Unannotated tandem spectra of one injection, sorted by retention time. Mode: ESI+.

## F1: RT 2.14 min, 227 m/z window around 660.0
**tall (above 50% of base peak)** 91.063, 118.061
**medium (15-50%)** 59.061, 73.047, 80.955, 86.042, 91.059, 100.116, 167.055, 223.064, 225.043, 237.079, 239.095, 285.010, 299.061, 355.070, 371.102, 542.413
**short (below 15%)** 57.070, 84.051, 85.035, 92.062, 97.032, 105.071, 130.159, 156.954, 182.154, 267.000, 283.031, 356.070, 357.068, 372.102, 429.089, 445.120, 527.392, 555.423

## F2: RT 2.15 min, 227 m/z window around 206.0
**tall (above 50% of base peak)** 86.042
**medium (15-50%)** 57.045, 62.929, 69.008
**short (below 15%)** 53.039, 55.055, 56.050, 56.965, 57.070, 58.065, 59.061, 60.987, 64.927, 65.039, 70.065, 71.049, 76.042, 79.002, 79.059, 91.059, 95.054, 96.049, 98.979, 100.116, 112.039, 116.986, 118.061, 119.019, 121.008, 131.961, 136.051, 139.018, 149.023, 149.972, 163.018, 181.029

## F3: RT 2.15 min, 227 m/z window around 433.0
**tall (above 50% of base peak)** 118.061, 172.116
**medium (15-50%)** 55.018, 57.070, 59.061, 86.042, 98.988, 116.053, 143.016
**short (below 15%)** 55.055, 59.991, 62.929, 64.927, 67.054, 69.009, 71.086, 79.059, 89.012, 91.059, 91.063, 95.054, 121.065, 149.024, 173.119, 174.112, 210.149, 215.097, 256.940, 281.108, 329.215, 403.175

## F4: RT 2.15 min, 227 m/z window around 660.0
**tall (above 50% of base peak)** 73.047, 91.063, 118.061
**medium (15-50%)** 57.070, 59.061, 80.955, 86.042, 91.059, 100.116, 167.056, 223.064, 225.043, 237.079, 299.061, 355.070, 371.101
**short (below 15%)** 85.035, 92.063, 105.071, 112.051, 112.896, 147.003, 156.955, 182.154, 210.149, 238.080, 239.095, 283.031, 285.010, 297.083, 372.103, 429.089, 445.120, 527.389, 542.410, 555.425

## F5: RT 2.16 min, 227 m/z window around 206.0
**tall (above 50% of base peak)** 86.042
**medium (15-50%)** 57.045, 62.929, 69.008, 98.979
**short (below 15%)** 53.039, 55.055, 56.050, 56.965, 57.070, 58.065, 59.061, 64.927, 65.039, 68.050, 70.065, 71.049, 76.042, 79.002, 79.059, 91.059, 95.054, 97.011, 100.116, 112.039, 116.986, 118.061, 119.019, 121.008, 131.962, 136.051, 139.018, 149.024, 149.972, 163.018, 181.029

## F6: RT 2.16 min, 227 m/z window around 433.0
**tall (above 50% of base peak)** 118.061, 172.116
**medium (15-50%)** 55.018, 57.070, 59.061, 86.042, 98.988, 116.053, 143.016
**short (below 15%)** 55.055, 59.991, 62.929, 64.927, 67.054, 69.008, 71.086, 79.059, 81.077, 89.012, 91.059, 91.063, 95.054, 105.071, 149.024, 173.119, 174.112, 210.149, 215.097, 256.940, 281.108, 329.215, 353.092, 403.175

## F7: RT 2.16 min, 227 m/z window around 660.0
**tall (above 50% of base peak)** 91.063, 118.061
**medium (15-50%)** 57.070, 59.061, 73.047, 86.042, 91.060, 100.115, 167.056, 182.154, 223.064, 225.043, 237.080, 285.010, 299.062, 355.069, 371.101, 527.390
**short (below 15%)** 70.065, 80.955, 85.035, 92.063, 112.051, 147.003, 149.045, 156.955, 239.095, 283.031, 300.062, 372.102, 429.089, 461.099, 541.408, 542.411, 555.423, 599.401

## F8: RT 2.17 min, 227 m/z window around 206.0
**tall (above 50% of base peak)** 86.042
**medium (15-50%)** 57.045, 62.929, 69.008, 98.979
**short (below 15%)** 55.055, 56.050, 56.965, 57.070, 58.065, 59.061, 60.987, 64.927, 65.039, 70.065, 71.049, 76.042, 79.002, 79.059, 81.077, 83.057, 91.059, 95.053, 96.049, 97.011, 100.116, 112.039, 116.986, 118.061, 119.019, 121.008, 136.051, 136.062, 149.023, 163.018, 181.029

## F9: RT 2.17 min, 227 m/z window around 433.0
**tall (above 50% of base peak)** 118.061, 172.116
**medium (15-50%)** 55.018, 57.070, 59.061, 86.042, 98.988, 116.053, 143.016
**short (below 15%)** 55.055, 59.991, 62.929, 67.054, 69.008, 71.086, 79.059, 89.012, 91.059, 91.063, 95.054, 149.023, 173.119, 174.111, 210.149, 215.097, 281.108, 329.214, 403.175

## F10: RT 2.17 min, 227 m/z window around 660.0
**tall (above 50% of base peak)** 91.063, 118.061
**medium (15-50%)** 59.061, 73.047, 80.955, 86.042, 91.060, 100.116, 156.954, 167.056, 182.154, 223.064, 225.043, 237.079, 285.011, 299.062, 355.070, 371.101, 542.410, 555.423
**short (below 15%)** 57.070, 70.065, 85.035, 105.071, 112.896, 125.021, 149.045, 239.096, 283.031, 356.071, 372.102, 429.089, 503.066, 527.392, 541.409, 599.401

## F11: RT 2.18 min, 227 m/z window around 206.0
**tall (above 50% of base peak)** 86.042
**medium (15-50%)** 57.045, 62.929, 69.008, 98.979
**short (below 15%)** 53.039, 55.055, 56.050, 56.965, 57.070, 58.065, 59.061, 60.987, 64.927, 65.039, 68.050, 70.065, 71.049, 76.042, 79.002, 79.059, 91.059, 95.054, 96.049, 100.116, 116.986, 118.061, 119.019, 121.008, 136.051, 136.062, 139.018, 149.023, 149.972, 163.018, 181.029

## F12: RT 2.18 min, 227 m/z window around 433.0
**tall (above 50% of base peak)** 118.061, 172.116
**medium (15-50%)** 55.018, 57.070, 59.061, 86.042, 98.988, 116.053, 143.016
**short (below 15%)** 55.055, 59.991, 62.929, 64.927, 67.054, 69.009, 71.086, 79.059, 81.077, 89.012, 91.060, 91.063, 95.054, 149.024, 173.119, 174.111, 210.149, 215.097, 256.941, 281.108, 329.215, 403.175

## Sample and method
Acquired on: Q Exactive HF-X
Preparation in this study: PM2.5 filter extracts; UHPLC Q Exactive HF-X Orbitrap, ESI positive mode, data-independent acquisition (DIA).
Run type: standard
Method: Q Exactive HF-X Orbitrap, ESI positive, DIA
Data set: MCOH LC-Orbitrap HRMS ESI+ POC Dataset
MassIVE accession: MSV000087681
